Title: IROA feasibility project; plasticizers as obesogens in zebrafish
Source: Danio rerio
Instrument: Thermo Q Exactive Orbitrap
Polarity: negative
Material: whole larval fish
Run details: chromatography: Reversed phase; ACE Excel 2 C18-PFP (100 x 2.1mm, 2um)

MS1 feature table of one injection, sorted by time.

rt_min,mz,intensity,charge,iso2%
1.80,89.076,1.1e5,-,-
1.80,168.018,9.8e4,-,-
1.80,189.003,5.3e4,-,-
1.80,303.021,3.0e4,-,-
1.80,124.015,3.0e4,-,-
1.80,364.965,2.1e4,-,-
1.80,296.979,9.0e4,-,-
1.80,357.032,3.9e4,-,-
1.80,384.958,6.8e4,-,-
1.81,496.936,1.9e4,-,-
1.81,229.022,4.0e4,-,-
1.82,92.007,5.9e4,-,-
1.82,189.999,1.8e4,-,-
1.82,75.008,4.4e4,-,-
1.83,362.050,6.5e4,-,-
1.83,259.875,3.4e4,-,-
1.83,78.958,1.8e4,-,-
1.83,387.051,5.8e4,-,-
1.83,449.164,2.3e4,-,-
1.84,323.028,1.0e5,-,-
1.84,88.901,7.7e4,-,-
1.84,365.067,6.4e4,-,-
1.84,196.756,5.2e4,-,-
1.84,330.999,1.1e5,-,-
1.84,222.039,3.9e4,-,-
1.84,310.019,3.3e4,-,-
1.84,545.011,2.3e4,-,-
1.84,162.988,2.0e4,-,-
1.85,301.012,7.3e4,-,-
1.85,258.967,4.6e4,-,-
1.85,359.169,4.5e4,-,-
1.85,152.047,3.2e4,-,-
1.85,324.982,1.2e5,-,-
1.85,340.953,5.3e4,-,-
1.85,254.998,5.3e4,-,-
1.85,637.099,3.7e4,-,-
1.85,296.965,3.6e4,-,-
1.85,302.996,3.2e4,-,-
1.85,439.050,1.1e5,-,-
1.85,523.030,5.3e4,-,-
1.85,115.022,4.7e4,-,-
1.85,529.046,3.7e4,-,-
1.85,328.992,3.6e4,-,-
1.86,433.034,1.2e5,-,-
1.86,197.328,1.1e5,-,-
1.86,241.004,6.6e4,-,-
1.86,111.009,5.9e4,-,-
1.86,330.951,4.1e4,-,-
1.86,392.969,2.6e4,-,-
1.86,653.064,2.4e4,-,-
1.86,89.042,1.1e5,-,-
1.86,308.014,2.8e4,-,-
1.86,287.009,1.1e5,-,-
1.86,192.023,9.4e4,1,-
1.86,631.080,4.7e4,-,-
1.86,827.255,3.1e4,-,-
1.86,439.004,2.8e4,-,-
1.86,419.074,2.6e4,-,-
1.86,195.034,2.6e4,-,-
1.87,88.965,1.4e5,-,-
1.87,100.988,7.4e4,-,-
1.87,337.011,5.8e4,-,-
1.87,455.017,5.2e4,-,-
1.87,411.049,4.2e4,-,-
1.87,416.064,3.3e4,-,-
1.87,224.036,4.3e4,-,-
1.87,311.021,2.9e4,-,-
1.87,92.007,6.6e4,-,-
1.88,436.959,5.0e4,-,-
1.88,420.993,6.5e4,-,-
1.88,293.015,3.8e4,-,-
1.88,316.999,1.9e4,-,-
1.89,348.980,3.6e4,-,-
1.89,442.976,2.2e4,-,-
1.89,242.114,4.4e4,-,-
1.90,114.019,3.0e4,-,-
1.90,174.041,2.6e4,-,-
1.90,121.030,2.4e4,-,-
1.90,185.009,2.1e4,-,-
1.90,146.009,1.9e4,-,-
1.91,89.075,1.4e5,-,-
1.91,103.003,3.4e4,-,-
1.91,88.901,7.8e4,-,-
1.91,88.899,1.3e5,-,-
1.92,88.965,1.4e5,-,-
1.93,100.988,6.5e4,-,-
1.93,222.947,2.3e4,-,-
1.94,116.035,5.7e4,-,-
1.94,150.962,2.2e4,-,-
1.94,162.839,1.9e4,-,-
1.95,166.924,2.4e4,-,-
1.95,173.046,9.8e4,1,-
1.95,160.842,2.5e4,-,-
1.95,136.007,2.3e4,-,-
1.95,104.953,2.1e4,-,-
1.96,248.960,2.9e4,-,-
1.96,100.985,2.1e4,-,-
1.96,78.958,2.0e4,-,-
1.96,240.910,5.3e4,-,-
1.96,115.015,1.9e4,-,-
1.96,88.899,1.1e5,-,-
1.96,173.093,2.3e4,-,-
1.97,89.075,1.3e5,-,-
1.97,183.041,2.1e4,-,-
1.97,238.878,1.9e4,-,-
1.97,89.077,4.6e4,-,-
1.97,221.941,2.9e4,-,-
1.97,222.936,2.3e4,-,-
1.98,100.988,5.9e4,-,-
1.98,231.978,2.5e4,-,-
1.98,340.936,2.0e4,-,-
1.99,137.036,3.7e4,-,-
1.99,298.916,2.9e4,-,-
1.99,181.036,6.1e4,-,-
1.99,137.047,3.0e4,-,-
2.00,232.974,8.5e4,-,-
2.00,204.980,5.2e4,-,-
2.00,212.966,1.9e4,-,-
2.00,203.019,6.2e4,-,-
2.01,222.947,2.4e4,-,-
2.02,89.075,1.2e5,-,-
2.02,115.004,4.4e4,-,-
2.02,310.932,2.0e4,-,-
2.02,161.009,1.0e5,-,-
2.02,304.914,3.5e4,-,-
2.03,88.901,9.7e4,-,-
2.03,176.961,2.7e4,-,-
2.03,144.976,2.0e4,-,-
2.04,100.988,5.9e4,-,-
2.04,312.895,3.1e4,-,-
2.05,88.899,8.8e4,-,-
2.06,89.075,1.2e5,-,-
2.06,88.901,1.1e5,-,-
2.06,100.988,6.3e4,-,-
2.07,118.992,2.2e4,-,-
2.07,89.010,1.4e5,-,-
2.07,80.974,3.6e4,-,-
2.07,219.893,1.9e4,-,-
2.08,196.921,6.5e4,-,-
2.10,178.948,2.7e4,-,-
2.10,100.985,2.0e4,-,-
2.10,340.937,1.9e4,-,-
2.11,100.988,5.3e4,-,-
2.12,121.030,2.0e4,-,-
2.13,530.879,2.2e4,-,-
2.13,88.901,5.9e4,-,-
2.14,238.878,2.4e4,-,-
2.14,352.931,2.0e4,-,-
2.14,114.019,2.6e4,-,-
2.15,101.007,1.9e4,-,-
2.15,89.077,5.1e4,-,-
2.16,116.986,3.9e4,-,-
2.18,330.061,2.7e4,-,-
2.18,208.917,2.3e4,-,-
2.18,178.977,2.4e4,-,-
2.20,147.030,1.1e5,-,-
2.20,130.051,2.0e4,-,-
2.21,88.901,9.1e4,-,-
2.21,194.032,4.1e4,-,-
2.21,328.907,2.3e4,-,-
2.22,144.923,2.6e4,-,-
2.22,272.088,2.8e4,-,-
2.22,184.970,2.0e4,-,-
2.22,344.880,1.9e4,-,-
2.23,103.040,4.4e4,-,-
2.23,221.941,3.1e4,-,-
2.23,198.074,2.7e4,-,-
2.23,130.087,7.1e4,-,-
2.23,230.114,2.8e4,-,-
2.24,100.988,6.4e4,-,-
2.24,260.046,2.9e4,-,-
2.24,89.075,9.9e4,-,-
2.24,204.986,2.7e4,-,-
2.25,88.899,1.0e5,-,-
2.25,233.010,6.4e4,-,-
2.25,76.039,4.8e4,-,-
2.25,189.020,6.2e4,-,-
2.25,103.022,2.3e4,-,-
2.25,123.037,1.9e4,-,-
2.25,272.973,1.9e4,-,-
2.26,89.074,1.3e5,-,-
2.26,211.002,2.7e4,-,-
2.26,120.029,6.3e4,-,-
2.26,143.014,2.7e4,-,-
2.26,88.901,8.3e4,-,-
2.26,323.029,7.5e4,-,-
2.26,100.988,6.1e4,-,-
2.26,162.839,1.8e4,-,-
2.27,89.010,1.4e5,-,-
2.27,160.842,1.9e4,-,-
2.27,115.999,1.9e4,-,-
2.28,104.953,2.3e4,-,-
2.28,111.973,2.2e4,-,-
2.29,89.076,1.1e5,-,-
2.29,88.899,1.0e5,-,-
2.30,89.074,8.5e4,-,-
2.31,196.062,2.4e4,-,-
2.31,374.912,2.0e4,-,-
2.31,89.075,1.2e5,-,-
2.31,238.878,2.6e4,-,-
2.31,246.970,2.2e4,-,-
2.32,100.988,5.7e4,-,-
2.32,156.963,1.9e4,-,-
2.33,100.985,2.0e4,-,-
2.34,246.944,2.1e4,-,-
2.34,140.986,2.4e4,-,-
2.34,88.901,8.1e4,-,-
2.34,308.930,1.9e4,-,-
2.35,100.988,6.4e4,-,-
2.36,150.962,2.4e4,-,-
2.38,89.077,4.4e4,-,-
2.39,75.008,3.9e4,-,-
2.39,100.988,5.8e4,-,-
2.41,89.011,1.1e5,-,-
2.41,100.988,7.1e4,-,-
2.41,178.957,2.1e4,-,-
2.42,530.878,2.3e4,-,-
2.43,246.971,1.9e4,-,-
2.44,297.086,2.4e4,-,-
2.45,100.988,5.6e4,-,-
2.45,263.003,2.0e4,-,-
2.45,241.022,6.7e4,-,-
2.45,150.018,3.8e4,-,-
2.45,219.893,2.1e4,-,-
2.46,152.030,5.0e4,-,-
2.46,219.014,2.9e4,-,-
2.46,78.958,1.9e4,-,-
2.46,184.970,1.9e4,-,-
2.47,88.899,1.4e5,-,-
2.47,89.011,1.2e5,-,-
2.47,100.988,5.7e4,-,-
2.49,88.901,1.0e5,-,-
2.49,166.924,2.5e4,-,-
2.50,78.958,1.9e4,-,-
2.51,88.899,1.3e5,-,-
2.51,330.062,5.8e4,1,-
2.52,140.150,5.4e4,-,-
2.52,208.947,2.1e4,-,-
2.52,100.988,7.0e4,-,-
2.52,221.941,3.4e4,-,-
2.52,84.009,3.3e4,-,-
2.53,117.019,2.0e4,-,-
2.53,208.138,2.5e4,-,-
2.54,130.087,1.2e5,-,-
2.54,136.108,1.3e5,-,-
2.54,204.095,6.1e4,-,-
2.54,198.074,4.6e4,-,-
2.54,260.046,4.3e4,-,-
2.55,121.030,2.8e4,-,-
2.56,266.065,4.7e4,-,-
2.56,222.936,2.7e4,-,-
2.57,101.007,1.8e4,-,-
2.57,346.056,7.6e4,1,-
2.57,208.917,2.4e4,-,-
2.58,88.899,1.1e5,-,-
2.58,530.879,2.3e4,-,-
2.59,89.076,1.2e5,-,-
2.59,232.902,7.6e4,-,-
2.59,222.947,2.7e4,-,-
2.60,104.954,2.4e4,-,-
2.61,286.934,2.0e4,-,-
2.61,310.932,1.9e4,-,-
2.61,144.976,2.5e4,-,-
2.62,100.988,6.2e4,-,-
2.64,89.011,1.3e5,-,-
2.64,246.970,2.0e4,-,-
2.64,178.957,2.5e4,-,-
2.66,328.907,2.2e4,-,-
2.68,89.076,1.2e5,-,-
2.69,156.962,2.2e4,-,-
2.70,89.075,1.4e5,-,-
2.70,100.988,5.9e4,-,-
2.70,312.895,3.1e4,-,-
2.71,88.901,8.4e4,-,-
2.72,100.988,5.8e4,-,-
2.72,259.876,2.8e4,-,-
2.72,150.963,2.4e4,-,-
2.72,238.878,2.1e4,-,-
2.73,111.973,2.6e4,-,-
2.74,92.007,6.7e4,-,-
2.74,184.970,1.9e4,-,-
2.75,144.923,2.7e4,-,-
2.75,352.931,2.1e4,-,-
2.76,100.988,6.2e4,-,-
2.76,173.093,2.2e4,-,-
2.76,246.944,2.3e4,-,-
2.76,78.958,2.2e4,-,-
2.77,298.916,2.7e4,-,-
2.78,311.050,2.0e4,-,-
2.78,333.056,1.4e5,1,-
2.78,89.075,1.4e5,-,-
2.78,88.902,4.6e4,-,-
2.78,290.948,2.3e4,-,-
2.78,111.020,2.1e4,-,-
2.79,88.899,1.1e5,-,-
2.79,279.038,7.9e4,-,-
2.79,100.988,6.5e4,-,-
2.79,281.036,2.7e4,-,-
2.80,268.953,2.7e4,-,-
2.80,346.056,3.1e4,-,-
2.81,118.992,2.6e4,-,-
2.82,374.913,2.3e4,-,-
2.83,89.077,3.6e4,-,-
2.84,100.988,6.3e4,-,-
2.85,88.902,4.8e4,-,-
2.85,340.938,2.1e4,-,-
2.86,166.924,2.6e4,-,-
2.87,100.988,6.1e4,-,-
2.87,302.898,1.9e4,-,-
2.87,89.075,1.3e5,-,-
2.87,88.899,1.1e5,-,-
2.88,89.077,4.7e4,-,-
2.89,308.914,1.8e4,-,-
2.90,178.977,2.3e4,-,-
2.92,137.036,1.1e5,1,-
2.93,178.957,2.3e4,-,-
2.93,82.971,1.8e4,-,-
2.94,246.970,2.1e4,-,-
2.94,322.898,4.9e4,-,-
2.94,161.046,4.6e4,-,-
2.95,188.913,6.0e4,-,-
2.95,328.907,2.8e4,-,-
2.96,100.988,6.1e4,-,-
2.97,88.901,1.0e5,-,-
2.97,248.960,2.8e4,-,-
2.98,144.976,2.2e4,-,-
2.99,100.988,6.5e4,-,-
2.99,298.916,2.5e4,-,-
2.99,219.893,2.0e4,-,-
2.99,331.045,1.9e4,-,-
3.00,156.963,1.9e4,-,-
3.00,88.899,6.8e4,-,-
3.00,231.978,2.2e4,-,-
3.00,328.907,2.1e4,-,-
3.03,208.917,2.2e4,-,-
3.03,346.056,4.5e4,-,-
3.03,308.930,1.9e4,-,-
3.04,100.988,6.8e4,-,-
3.06,88.899,1.2e5,-,-
3.07,88.901,1.3e5,-,-
3.07,100.988,5.3e4,-,-
3.07,530.879,2.5e4,-,-
3.08,100.988,6.3e4,-,-
3.08,224.963,3.0e4,-,-
3.08,259.876,2.9e4,-,-
3.08,286.934,1.9e4,-,-
3.09,88.967,9.9e4,-,-
3.12,100.985,2.0e4,-,-
3.12,246.944,2.4e4,-,-
3.12,117.019,1.9e4,-,-
3.13,89.011,1.0e5,-,-
3.14,411.044,1.9e4,-,-
3.14,178.977,2.1e4,-,-
3.15,176.961,2.4e4,-,-
3.15,134.036,2.2e4,-,-
3.16,321.048,1.2e5,1,-
3.17,100.988,6.4e4,-,-
3.18,116.986,3.8e4,-,-
3.18,144.923,2.1e4,-,-
3.18,197.031,5.5e4,-,-
3.18,100.988,6.2e4,-,-
3.19,238.095,2.3e4,-,-
3.19,194.068,4.4e4,-,-
3.19,89.075,1.4e5,-,-
3.19,88.899,1.1e5,-,-
3.19,236.079,3.7e4,-,-
3.19,167.021,3.2e4,-,-
3.20,140.986,2.3e4,-,-
3.23,88.901,8.4e4,-,-
3.23,432.041,3.2e4,-,-
3.23,100.988,6.2e4,-,-
3.24,342.043,7.8e4,-,-
3.24,130.014,2.9e4,-,-
3.24,448.006,1.9e4,-,-
3.25,144.975,2.2e4,-,-
3.25,322.067,2.0e4,-,-
3.26,219.893,1.9e4,-,-
3.27,100.988,6.7e4,-,-
3.27,222.936,2.2e4,-,-
3.27,246.970,2.2e4,-,-
3.27,328.907,2.7e4,-,-
3.29,246.944,2.6e4,-,-
3.31,178.977,2.0e4,-,-
3.31,222.947,2.7e4,-,-
3.32,265.049,3.7e4,-,-
3.33,156.962,2.1e4,-,-
3.33,89.011,1.1e5,-,-
3.34,100.988,6.6e4,-,-
3.34,248.960,2.6e4,-,-
3.34,374.912,2.1e4,-,-
3.35,88.901,1.1e5,-,-
3.36,144.945,1.9e4,-,-
3.36,150.962,2.2e4,-,-
3.36,362.050,5.6e4,-,-
3.36,238.878,2.4e4,-,-
3.37,100.988,7.7e4,-,-
3.37,103.003,2.6e4,-,-
3.38,88.899,1.1e5,-,-
3.38,298.916,3.3e4,-,-
3.39,119.947,2.1e4,-,-
